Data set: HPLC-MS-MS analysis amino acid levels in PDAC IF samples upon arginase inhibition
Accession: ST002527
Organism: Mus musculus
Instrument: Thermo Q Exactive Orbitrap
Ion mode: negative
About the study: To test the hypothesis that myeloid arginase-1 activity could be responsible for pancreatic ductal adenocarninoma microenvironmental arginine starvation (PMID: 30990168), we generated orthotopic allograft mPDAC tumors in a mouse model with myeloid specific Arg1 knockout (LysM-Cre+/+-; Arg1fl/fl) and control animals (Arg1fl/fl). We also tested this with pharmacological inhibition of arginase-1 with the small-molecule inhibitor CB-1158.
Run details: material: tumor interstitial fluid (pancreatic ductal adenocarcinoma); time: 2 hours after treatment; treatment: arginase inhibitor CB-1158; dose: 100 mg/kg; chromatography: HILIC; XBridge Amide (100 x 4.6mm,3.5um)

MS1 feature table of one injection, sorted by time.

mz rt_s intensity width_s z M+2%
238.0683 695 5.0e4 25 - -
302.0998 695 4.2e4 25 - -
89.0370 695 4.1e4 18 - -
124.9994 695 3.5e4 50 - -
214.0233 695 3.4e4 19 - -
145.0618 695 3.2e4 53 - -
88.6350 695 3.1e4 34 - -
138.0698 695 3.0e4 24 - -
219.0931 695 2.9e4 22 - -
138.1167 695 2.7e4 10 - -
258.0519 695 2.5e4 33 - -
294.0289 695 1.9e4 30 - -
157.0617 695 1.7e4 23 - -
220.0964 696 7.2e5 28 - -
236.0704 696 5.9e5 28 - -
234.0812 696 2.0e5 31 - -
138.1006 696 1.5e5 31 - -
299.1761 696 9.3e4 24 - -
315.1501 696 8.8e4 18 - -
212.0259 696 7.9e4 26 - -
138.1507 696 6.7e4 9 - -
321.1596 696 6.6e4 24 - -
213.0857 696 6.0e4 28 - -
354.1059 696 5.7e4 18 - -
318.0736 696 5.5e4 16 - -
235.0670 696 3.2e4 18 - -
149.0460 696 2.1e4 14 - -
131.1230 696 2.0e4 22 - -
269.2485 696 1.9e4 116 - -
268.9013 696 1.7e4 45 - -
89.0478 698 1.1e5 9 - -
92.0346 698 8.7e4 39 - -
137.3406 698 6.0e4 12 - -
138.8525 698 5.9e4 9 - -
146.0457 698 5.3e4 146 - -
174.0701 698 2.7e4 30 - -
258.1177 698 2.7e4 28 - -
136.0932 698 2.5e4 28 - -
334.0477 698 2.0e4 21 - -
229.0119 698 1.8e4 28 - -
141.0553 698 1.7e4 13 - -
312.0586 699 1.8e5 28 1 8
196.0518 699 1.5e5 22 - -
89.0024 699 1.1e5 7 - -
135.0299 699 1.0e5 12 - -
198.0491 699 5.7e4 27 - -
114.9363 699 5.3e4 104 - -
397.1535 699 2.8e4 22 - -
178.0861 699 2.2e4 24 - -
336.0951 699 2.1e4 25 - -
151.0515 699 2.0e4 9 - -
130.0923 699 1.9e4 12 - -
206.0809 699 1.9e4 24 - -
137.0964 701 6.2e5 28 1 9
87.0090 701 3.5e5 132 1 17
115.0037 701 2.7e5 61 1 -
123.0272 701 1.7e4 50 - -
292.1651 701 1.6e4 18 - -
296.0827 702 7.6e4 32 - -
276.1283 702 6.4e4 25 - -
178.0722 702 5.9e4 46 - -
137.7558 702 4.9e4 18 - -
132.0797 702 3.6e4 27 - -
163.0248 702 3.5e4 44 - -
277.1941 702 3.2e4 16 - -
131.0786 702 3.1e4 15 - -
274.0261 702 2.0e4 28 - -
227.0703 702 1.8e4 16 - -
151.0400 702 1.7e4 24 - -
277.1809 702 1.7e4 36 - -
381.1797 702 1.6e4 15 - -
132.9727 702 1.6e4 22 - -
138.0978 704 3.7e5 24 1 -
137.7578 704 4.4e4 18 - -
136.0870 704 3.1e4 27 - -
121.0136 704 1.9e4 50 - -
115.0208 704 1.9e4 34 - -
257.1144 704 1.7e4 13 - -
221.0999 704 1.7e4 28 - -
120.0316 704 1.6e4 12 - -
140.9859 705 2.0e4 12 - -
83.0142 705 1.8e4 26 - -
138.0883 707 3.1e5 19 - -
134.0177 707 1.9e5 98 - -
138.0492 707 1.5e5 13 - -
125.9003 707 4.0e4 49 - -
315.0416 707 4.0e4 32 - -
155.0463 707 2.6e4 46 - -
127.9990 707 2.0e4 37 - -
186.1137 707 1.8e4 18 - -
304.1879 707 1.7e4 22 - -
131.0421 707 1.6e4 21 - -
191.0198 708 7.3e5 58 1 -
195.0510 708 5.1e5 38 - -
98.9718 708 4.9e5 22 - -
189.1245 708 1.2e5 28 - -
135.0300 708 1.1e5 9 - -
165.0405 708 7.8e4 44 - -
138.1516 708 5.3e4 16 - -
145.0918 708 5.1e4 6 - -
307.1511 708 3.7e4 31 - -
133.0094 708 3.3e4 33 - -
85.0082 708 3.3e4 25 - -
96.9601 708 2.2e4 19 - -
165.0669 708 1.8e4 93 - -
187.0613 708 1.6e4 22 - -
138.1282 708 1.6e4 16 - -
148.0335 710 2.3e4 43 - -
185.0456 710 2.0e4 46 - -
133.0871 710 1.8e4 27 - -
138.0891 711 2.7e5 15 - -
133.0103 711 2.8e4 13 - -
187.1201 711 1.8e4 10 - -
161.0932 713 2.0e4 24 - -
142.9785 713 1.5e4 10 - -
138.0509 714 7.6e4 15 - -
173.1045 716 7.7e4 30 - -
132.0304 716 7.6e4 56 - -
209.0302 716 6.7e4 46 - -
146.0956 716 6.4e4 30 - -
319.0635 716 3.5e4 27 - -
322.1551 716 2.0e4 19 - -
182.1093 717 9.5e4 31 - -
135.0299 717 9.0e4 15 - -
137.3417 717 3.7e4 18 - -
203.0567 717 3.2e4 31 - -
88.6349 717 3.2e4 7 - -
133.0195 717 2.6e4 19 - -
247.1661 717 2.5e4 24 - -
90.0303 717 2.3e4 10 - -
249.1003 717 2.1e4 24 - -
221.0863 717 1.9e4 22 - -
152.1091 718 1.8e5 27 - -
243.0752 718 9.7e4 31 - -
265.1156 718 6.1e4 27 - -
241.0861 718 5.6e4 27 - -
152.1153 718 4.5e4 25 - -
306.1810 718 2.1e4 19 - -
140.9859 718 2.0e4 9 - -
101.0243 720 5.6e5 18 - -
227.1013 720 1.1e5 31 - -
145.1033 720 6.7e4 21 - -
219.0890 720 4.6e4 28 - -
219.0308 720 1.9e4 24 - -
157.0617 720 1.7e4 34 - -
173.1184 720 1.7e4 28 - -
92.0345 721 9.1e4 7 - -
145.0928 721 6.2e4 24 - -
281.0896 721 5.3e4 31 - -
235.1154 721 4.0e4 27 - -
251.0894 721 3.6e4 28 - -
182.1156 721 3.1e4 27 - -
174.0410 721 1.5e4 25 - -
159.1139 723 2.8e5 24 - -
89.0344 723 6.1e4 21 - -
141.0111 723 5.0e4 60 - -
138.1135 723 4.4e4 16 - -
88.9950 723 4.4e4 24 - -
125.9002 723 2.9e4 12 - -
133.0091 723 2.6e4 35 - -
241.0712 723 2.2e4 39 - -
145.1184 723 2.1e4 19 - -
65.0145 724 7.6e5 10 - -
121.0138 726 2.0e4 32 - -
187.0613 726 1.7e4 17 - -
133.0103 726 1.6e4 24 - -
92.0346 727 8.6e4 26 - -
89.0472 729 9.9e4 13 - -
135.0298 729 6.9e4 6 - -
122.0248 729 4.6e4 82 - -
160.1172 729 2.2e4 25 - -
233.9785 729 1.6e4 15 - -
88.8500 730 5.5e4 8 - -
89.1998 730 3.8e4 10 - -
151.0261 730 1.6e4 18 - -
74.0250 732 5.4e5 11 - -
89.0354 732 4.6e4 8 - -
125.9002 732 4.1e4 14 - -
89.4169 732 3.1e4 14 - -
137.3409 732 1.6e4 15 - -
89.0150 733 6.1e4 38 - -
98.9718 735 3.8e5 11 - -
130.0510 735 1.2e5 105 - -
89.0368 736 4.6e4 14 - -
125.9001 736 3.5e4 21 - -
130.0924 739 1.8e4 9 - -
89.4174 742 2.7e4 20 - -
137.1046 744 7.0e5 11 - -
323.1462 744 2.2e4 33 - -
142.9986 747 7.9e4 21 - -
89.0338 747 6.1e4 18 - -
98.9718 752 4.6e5 17 - -
89.0550 753 4.1e4 11 - -
137.1046 755 7.1e5 14 - -
97.9734 755 1.6e4 30 - -
92.0346 756 8.0e4 9 - -
294.9416 756 2.4e4 20 - -
100.9687 756 1.9e4 38 - -
141.0084 756 1.8e4 20 - -
178.9451 758 7.8e4 20 - -
